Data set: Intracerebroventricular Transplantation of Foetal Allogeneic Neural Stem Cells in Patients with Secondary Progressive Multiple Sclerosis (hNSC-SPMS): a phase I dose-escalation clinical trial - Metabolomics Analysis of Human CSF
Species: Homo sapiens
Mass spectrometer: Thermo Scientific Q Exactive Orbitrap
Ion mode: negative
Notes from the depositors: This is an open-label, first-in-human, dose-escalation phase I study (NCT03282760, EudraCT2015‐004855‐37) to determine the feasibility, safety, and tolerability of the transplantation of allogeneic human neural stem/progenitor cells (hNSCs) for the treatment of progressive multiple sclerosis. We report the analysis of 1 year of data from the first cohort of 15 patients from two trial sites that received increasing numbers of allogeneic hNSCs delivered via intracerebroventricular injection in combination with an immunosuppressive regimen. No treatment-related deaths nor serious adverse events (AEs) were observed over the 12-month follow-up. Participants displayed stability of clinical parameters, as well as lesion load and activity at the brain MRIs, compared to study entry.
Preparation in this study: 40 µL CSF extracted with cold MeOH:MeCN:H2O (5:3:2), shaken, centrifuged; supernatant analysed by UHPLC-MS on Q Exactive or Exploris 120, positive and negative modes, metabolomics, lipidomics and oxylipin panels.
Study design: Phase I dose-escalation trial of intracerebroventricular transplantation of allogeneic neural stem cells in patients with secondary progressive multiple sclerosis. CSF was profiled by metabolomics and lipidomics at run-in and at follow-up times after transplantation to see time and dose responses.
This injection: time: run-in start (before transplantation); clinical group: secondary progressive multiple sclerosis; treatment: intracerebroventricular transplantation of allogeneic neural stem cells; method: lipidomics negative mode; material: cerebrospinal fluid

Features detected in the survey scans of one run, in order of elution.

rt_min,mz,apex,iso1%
0.26,460.6486,1.6e5,-
0.26,264.8978,1.6e5,-
0.26,286.7724,1.5e5,-
0.26,354.7986,1.5e5,-
0.26,484.6672,1.5e5,-
0.26,716.7271,1.5e5,-
0.26,300.8776,1.5e5,-
0.26,474.7972,1.4e5,-
0.26,162.9950,1.4e5,-
0.26,472.7131,1.4e5,-
0.26,482.6701,1.4e5,-
0.26,426.9070,1.4e5,-
0.26,426.7083,1.4e5,-
0.26,350.9014,1.4e5,-
0.26,450.9517,1.4e5,-
0.26,540.6288,1.4e5,-
0.26,450.7532,1.4e5,-
0.26,412.7574,1.4e5,-
0.26,194.9851,1.3e5,-
0.26,770.6906,1.3e5,-
0.26,288.9424,1.3e5,-
0.28,215.0326,1.4e7,7
0.28,314.8934,3.4e6,5
0.28,338.9377,3.3e6,7
0.28,256.9345,2.1e6,4
0.28,396.8963,1.3e6,8
0.28,538.8554,1.0e6,-
0.28,478.8996,1.0e6,-
0.28,480.8966,9.7e5,-
0.28,456.8523,8.4e5,-
0.28,620.8587,7.0e5,-
0.28,654.7731,5.9e5,-
0.28,174.9303,5.3e5,-
0.28,678.8175,5.3e5,-
0.28,598.8113,4.9e5,-
0.28,540.8526,4.6e5,-
0.28,594.8172,4.5e5,-
0.28,497.0936,4.5e5,49
0.28,248.8380,4.4e5,-
0.28,676.8205,4.0e5,-
0.28,160.9979,3.9e5,-
0.28,217.0480,3.8e5,-
0.28,342.9316,3.7e5,-
0.28,680.8150,3.5e5,-
0.28,176.9274,3.3e5,-
0.28,596.7311,3.3e5,-
0.28,700.8650,3.0e5,-
0.28,482.8936,3.0e5,-
0.28,252.8321,2.7e5,-
0.28,652.7760,2.6e5,-
0.28,736.7762,2.6e5,-
0.28,576.7643,2.6e5,-
0.28,564.8969,2.5e5,-
0.28,472.8001,2.3e5,-
0.28,658.7682,2.3e5,-
0.28,574.6835,2.2e5,-
0.28,518.8052,2.2e5,-
0.28,598.7283,2.2e5,-
0.28,260.9286,2.1e5,-
0.28,392.9931,2.1e5,-
0.28,600.8099,2.0e5,-
0.28,538.7722,2.0e5,-
0.28,704.8597,1.9e5,-
0.28,758.8236,1.9e5,-
0.28,414.8416,1.8e5,-
0.28,424.9346,1.8e5,-
0.28,310.9899,1.7e5,-
0.28,448.7559,1.7e5,-
0.28,654.6901,1.6e5,-
0.28,710.7351,1.6e5,-
0.28,762.8186,1.5e5,-
0.28,734.7796,1.5e5,-
0.28,594.7337,1.5e5,-
0.28,370.9452,1.4e5,-
0.28,540.7694,1.4e5,-
0.28,514.7273,1.4e5,-
0.28,474.9962,1.4e5,-
0.28,332.8385,1.4e5,-
0.28,219.0452,1.3e5,-
0.28,302.8746,1.3e5,-
0.28,554.8284,1.3e5,-
0.30,420.9410,1.9e6,8
0.30,502.9443,1.3e6,12
0.30,179.0556,1.3e6,-
0.30,269.0883,1.2e6,-
0.30,198.9751,1.2e6,-
0.30,560.9029,9.6e5,10
0.30,584.9475,9.5e5,14
0.30,296.9271,7.7e5,-
0.30,272.8827,6.5e5,-
0.30,298.9242,5.7e5,-
0.30,274.8798,5.7e5,-
0.30,642.9063,5.3e5,-
0.30,644.9035,5.1e5,-
0.30,378.9304,4.4e5,-
0.30,702.8622,4.2e5,-
0.30,200.9722,4.1e5,-
0.30,520.8891,3.3e5,-
0.30,620.7755,3.3e5,-
0.30,724.9096,3.1e5,-
0.30,562.8167,3.0e5,-
0.30,380.9272,3.0e5,-
0.30,518.8922,2.9e5,-
0.30,438.8860,2.9e5,-
0.30,496.8448,2.9e5,-
0.30,504.8582,2.8e5,-
0.30,560.8192,2.8e5,-
0.30,726.9072,2.6e5,-
0.30,201.0379,2.5e5,-
0.30,436.8889,2.4e5,-
0.30,354.8859,2.2e5,-
0.30,356.8830,2.2e5,-
0.30,760.8207,2.2e5,-
0.30,784.8654,1.9e5,-
0.30,678.7352,1.9e5,-
0.30,622.7725,1.9e5,-
0.30,618.7784,1.9e5,-
0.30,494.8477,1.8e5,-
0.30,702.7792,1.8e5,-
0.30,646.9013,1.7e5,-
0.30,542.8516,1.7e5,-
0.30,736.6937,1.7e5,-
0.30,276.8766,1.7e5,-
0.30,324.9222,1.7e5,-
0.30,554.8043,1.7e5,-
0.30,480.8135,1.6e5,-
0.30,760.7381,1.5e5,-
0.30,782.8684,1.5e5,-
0.30,784.7830,1.5e5,-
0.30,578.8480,1.5e5,-
0.30,316.8071,1.4e5,-
0.30,412.8443,1.4e5,-
0.30,564.8136,1.4e5,-
0.30,704.7766,1.4e5,-
0.30,258.8482,1.3e5,-
0.30,536.7752,1.3e5,-
0.30,818.7786,1.3e5,-
0.32,362.9823,4.1e6,8
0.32,280.9790,3.2e6,6
0.32,444.9854,2.5e6,11
0.32,320.9716,1.1e6,-
0.32,181.0712,9.0e5,-
0.32,171.0268,8.1e5,-
0.32,666.9508,5.1e5,-
0.32,460.9338,4.8e5,-
0.32,586.8613,3.7e5,-
0.32,584.8643,3.7e5,-
0.32,666.8680,3.6e5,-
0.32,668.9479,3.5e5,-
0.32,444.9022,3.5e5,-
0.32,185.0426,3.2e5,-
0.32,322.9686,3.2e5,-
0.32,644.8202,3.2e5,-
0.32,462.9306,3.1e5,-
0.32,227.0649,3.0e5,-
0.32,502.8611,2.9e5,-
0.32,542.9367,2.9e5,-
0.32,238.9681,2.8e5,-
0.32,364.8958,2.6e5,-
0.32,642.8231,2.6e5,-
0.32,335.0343,2.3e5,-
0.32,446.8992,2.3e5,-
0.32,726.8237,1.9e5,-
0.32,724.8271,1.9e5,-
0.32,340.8514,1.8e5,-
0.32,161.0447,1.8e5,-
0.32,338.8544,1.8e5,-
0.32,544.9338,1.7e5,-
0.32,151.0603,1.7e5,-
0.32,348.9666,1.7e5,-
0.32,808.9103,1.7e5,-
0.32,806.9127,1.6e5,-
0.32,808.8276,1.5e5,-
0.32,478.8164,1.4e5,-
0.32,646.8174,1.4e5,-
0.32,256.8511,1.3e5,-
0.32,253.0309,1.3e5,-
0.32,544.8505,1.3e5,-
0.34,141.0159,1.3e7,5
0.34,305.0235,7.8e6,9
0.34,387.0267,7.2e6,10
0.34,469.0297,4.1e6,12
0.34,223.0200,3.9e6,6
0.34,551.0330,2.5e6,17
0.34,345.0159,1.9e6,8
0.34,526.9886,1.6e6,14
0.34,427.0190,1.4e6,11
0.34,633.0363,1.4e6,20
0.34,608.9920,1.1e6,17
0.34,509.0221,9.6e5,16
0.34,402.9747,7.4e5,-
0.34,715.0396,6.8e5,-
0.34,484.9780,6.7e5,-
0.34,263.0128,6.7e5,-
0.34,690.9951,6.4e5,18
0.34,608.9089,5.8e5,-
0.34,526.9052,5.1e5,-
0.34,690.9123,4.8e5,-
0.34,591.0256,3.8e5,-
0.34,610.9056,3.6e5,-
0.34,566.9810,3.4e5,-
0.34,692.9093,3.3e5,-
0.34,772.9155,3.2e5,-
0.34,528.9023,3.1e5,-
0.34,668.8650,3.1e5,-
0.34,772.9980,3.0e5,-
0.34,748.9541,3.0e5,-
0.34,181.0087,2.8e5,-
0.34,404.9715,2.5e5,-
0.34,417.0374,2.5e5,-
0.34,455.0141,2.4e5,-
0.34,748.8711,2.4e5,-
0.34,854.9185,2.2e5,-
0.34,774.9127,2.2e5,-
0.34,486.9746,2.1e5,-
0.34,566.8976,1.9e5,-
0.34,499.0408,1.8e5,-
0.34,750.8683,1.8e5,-
0.34,542.9624,1.8e5,-
0.34,832.8724,1.8e5,-
0.34,648.9010,1.8e5,-
0.34,750.9513,1.6e5,-
0.34,830.8742,1.6e5,-
0.34,624.8558,1.5e5,-
0.34,830.9569,1.5e5,-
0.34,936.9215,1.5e5,-
0.34,212.0902,1.5e5,-
0.34,730.9036,1.5e5,-
0.34,856.9164,1.4e5,-
0.34,649.0099,1.4e5,-
0.34,209.0040,1.4e5,-
0.34,460.9587,1.3e5,-
0.36,550.9498,8.7e5,14
0.36,632.9531,8.2e5,18
0.36,468.9465,6.4e5,-
0.36,714.9564,6.2e5,-
0.36,739.0008,5.5e5,15
0.36,796.9598,3.6e5,-
0.36,590.9422,3.0e5,-
0.36,291.0078,3.0e5,-
0.36,388.9402,2.9e5,-
0.36,878.9630,2.6e5,-
0.36,797.0425,2.4e5,-
0.36,508.9389,2.4e5,-
0.36,672.9453,2.3e5,-
0.36,716.9540,2.1e5,-
0.36,470.9434,2.0e5,-
0.36,403.0003,1.9e5,-
0.36,485.0036,1.9e5,-
0.36,567.0065,1.9e5,-
0.36,903.0068,1.7e5,-
0.36,855.0005,1.6e5,-
0.36,306.9372,1.6e5,-
0.36,537.0171,1.5e5,-
0.36,568.8951,1.5e5,-
0.36,754.9464,1.4e5,-
0.36,624.9656,1.3e5,-
0.36,566.9233,1.3e5,-
0.38,410.9877,1.5e6,12
0.38,492.9910,9.7e5,13
0.38,574.9941,9.6e5,16
0.38,656.9975,7.9e5,20
0.38,304.9403,5.1e5,-
0.38,614.9867,3.5e5,-
0.38,821.0042,3.0e5,20
0.38,373.0108,3.0e5,-
0.38,222.9365,2.4e5,-
0.38,696.9900,2.3e5,19
0.38,426.9360,1.7e5,-
0.38,127.0001,1.7e5,-
0.38,590.9679,1.6e5,-
0.38,672.9716,1.5e5,-
0.38,778.9932,1.4e5,-
0.38,648.9271,1.3e5,-
0.40,328.9846,1.0e6,8
0.40,246.9812,7.0e5,6
0.40,532.9834,3.3e5,-
0.40,450.9804,2.9e5,-
0.40,368.9771,2.4e5,-
0.40,225.0074,2.1e5,-
0.40,286.9740,1.8e5,-
0.40,141.0522,1.6e5,-
0.40,227.0410,1.4e5,-
0.40,344.9327,1.4e5,-
0.40,508.9646,1.3e5,-
0.41,261.0985,4.9e5,-
0.41,178.0978,1.7e5,-
0.41,396.9719,1.3e5,-
0.43,447.0351,1.3e5,23
0.44,365.0318,1.4e5,24
0.48,283.0288,2.1e5,17
0.52,165.0400,3.7e6,4
0.52,149.0086,2.4e6,3
0.52,166.0396,4.1e5,6
0.52,150.0081,2.4e5,-
0.54,241.0389,2.3e5,-
1.12,141.0158,3.9e5,-
1.22,223.3762,2.1e5,-
1.23,222.6834,1.3e5,-
1.31,222.6785,2.0e5,-
1.34,222.6835,1.4e5,-
1.35,223.3760,3.6e5,-
1.36,319.0335,1.5e5,-
1.37,317.0369,1.1e6,-
1.37,318.0361,2.1e5,-
1.40,297.0471,1.8e6,-
1.40,298.0463,3.7e5,-
1.40,202.0257,2.7e5,-
1.42,203.0225,3.9e5,-
1.42,141.0157,2.8e5,-
1.44,474.2213,2.7e5,19
1.44,223.0278,1.4e8,-
1.44,224.0282,2.6e7,7
1.44,225.0249,1.5e7,3
1.44,222.6788,3.7e5,-
1.44,223.3748,3.6e5,-
1.44,243.0531,2.2e5,-
1.44,438.8275,1.9e5,-
1.44,238.6722,1.3e5,-
1.45,239.0593,5.4e7,-
1.45,240.0591,6.9e6,10
1.45,241.0563,5.6e6,-
1.45,321.0502,2.6e5,27
1.45,314.0781,1.3e5,-
1.47,299.0437,2.5e5,13
1.47,242.0610,1.4e5,-
1.50,223.3756,4.7e5,17
1.50,222.6781,3.4e5,8
1.50,239.4450,1.6e5,-
1.51,222.6835,1.3e5,-
1.53,141.0158,2.4e5,-
1.58,225.0073,3.6e5,2
1.67,235.9735,2.3e5,-
1.68,298.0469,1.9e6,-
1.68,331.0528,3.6e5,-
1.68,314.0788,2.3e6,-
1.68,315.0753,1.4e6,14
1.72,473.2181,1.4e6,30
1.77,299.0808,6.2e6,-
1.77,300.0804,9.5e5,10
1.77,285.0653,3.9e5,-
1.77,381.0713,1.4e5,33
1.77,301.0776,6.3e5,8
1.77,167.0192,3.2e5,4
1.77,209.0302,1.6e5,-
1.87,297.1530,1.6e5,21
1.90,359.0478,2.3e5,25
1.91,371.0660,1.2e6,28
1.98,339.2001,1.9e5,22
1.98,149.0085,2.2e7,3
1.98,166.0395,2.9e6,7
1.98,167.0367,2.0e6,5
1.98,165.2614,2.0e5,-
1.98,423.0739,1.4e5,-
1.99,135.0470,1.9e5,-
2.01,389.0766,3.7e7,34
2.01,313.0786,1.9e7,21
2.01,297.0471,1.5e7,-
2.01,298.0466,3.1e6,-
2.01,299.0438,2.1e6,-
2.01,449.0977,1.9e6,33
2.01,425.0534,1.3e6,-
2.01,435.0819,1.2e6,30
2.01,449.0435,8.5e5,36
2.01,317.0369,8.3e5,-
2.01,427.0499,7.5e5,-
2.01,671.0999,4.5e5,61
2.01,599.0604,4.4e5,50
2.01,315.0582,4.3e5,-
2.01,393.0692,4.1e5,13
2.01,471.0798,3.3e5,31
2.01,300.0431,2.9e5,9
2.01,377.0040,2.5e5,28
2.01,521.0828,2.3e5,-
2.01,433.0663,2.2e5,-
2.01,318.0362,1.7e5,-
2.01,505.0518,1.5e5,37
2.01,522.0833,1.4e5,-
2.02,311.1689,4.9e5,22
2.04,205.1592,1.9e5,14
2.09,199.1698,1.4e5,18
2.16,325.1844,4.1e5,20
2.18,403.0921,4.0e6,30
2.19,361.2598,1.8e5,23
2.20,166.0864,2.3e5,13
2.21,243.0532,1.6e5,-
2.22,241.0629,5.5e5,-
2.22,226.0284,4.1e5,-
2.22,497.0930,3.6e5,38
2.22,242.0556,3.3e5,-
2.22,321.0503,3.3e5,27
2.22,227.0286,1.9e5,-
2.22,283.0859,1.5e5,-
2.24,223.3754,4.9e5,-
2.24,222.6781,2.7e5,-
2.24,222.6840,2.0e5,-
2.24,242.0614,1.5e5,-
2.24,239.4452,1.4e5,-
2.24,240.0636,6.0e5,-
2.24,376.0419,1.5e5,-
